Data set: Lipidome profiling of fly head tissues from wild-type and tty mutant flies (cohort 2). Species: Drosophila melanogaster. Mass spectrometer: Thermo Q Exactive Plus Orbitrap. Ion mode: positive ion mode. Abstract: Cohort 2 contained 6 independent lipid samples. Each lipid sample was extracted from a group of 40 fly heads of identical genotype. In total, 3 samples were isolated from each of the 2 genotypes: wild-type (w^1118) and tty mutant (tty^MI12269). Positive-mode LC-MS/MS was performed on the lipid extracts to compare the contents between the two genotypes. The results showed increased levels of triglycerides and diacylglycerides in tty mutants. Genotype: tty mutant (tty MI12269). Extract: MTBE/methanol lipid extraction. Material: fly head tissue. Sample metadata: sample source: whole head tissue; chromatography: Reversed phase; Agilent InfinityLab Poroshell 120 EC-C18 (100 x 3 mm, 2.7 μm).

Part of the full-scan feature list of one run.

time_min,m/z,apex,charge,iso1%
10.56,377.199,3.3e5,-,-
10.56,406.202,3.1e5,-,-
10.56,700.483,2.8e5,-,-
10.56,683.542,2.7e5,-,-
10.56,494.404,2.4e5,1,45
10.57,303.220,2.3e5,-,-
10.57,371.219,1.6e5,-,-
10.58,395.330,9.5e5,-,-
10.58,325.213,1.5e5,-,-
10.60,509.343,4.3e5,1,15
10.61,530.321,2.6e5,1,30
10.61,301.202,1.5e5,-,-
10.62,318.191,6.5e5,1,10
10.62,377.320,3.1e5,1,28
10.62,349.237,2.5e5,1,29
10.62,678.470,2.1e5,-,-
10.62,305.264,1.9e5,-,-
10.62,914.640,1.6e5,-,-
10.63,396.334,3.1e5,-,-
10.63,912.617,2.0e5,-,-
10.63,436.342,1.4e5,-,-
10.63,934.630,1.4e5,2,101
10.66,325.271,4.1e5,1,20
10.66,365.266,3.0e5,-,-
10.66,455.334,2.1e5,1,26
10.66,913.118,1.9e5,-,-
10.68,599.402,3.2e5,1,39
10.68,303.289,1.9e5,-,-
10.68,577.420,2.2e5,1,39
10.68,318.938,1.4e5,-,-
10.69,629.472,1.3e5,-,-
10.70,315.169,3.8e5,1,18
10.70,457.185,2.2e5,1,26
10.71,450.378,2.1e5,-,-
10.72,419.261,2.0e5,1,22
10.73,353.200,4.1e5,1,21
10.73,463.201,3.2e5,1,29
10.73,890.604,2.5e5,2,116
10.73,679.487,1.6e5,1,36
10.73,385.367,1.5e5,-,-
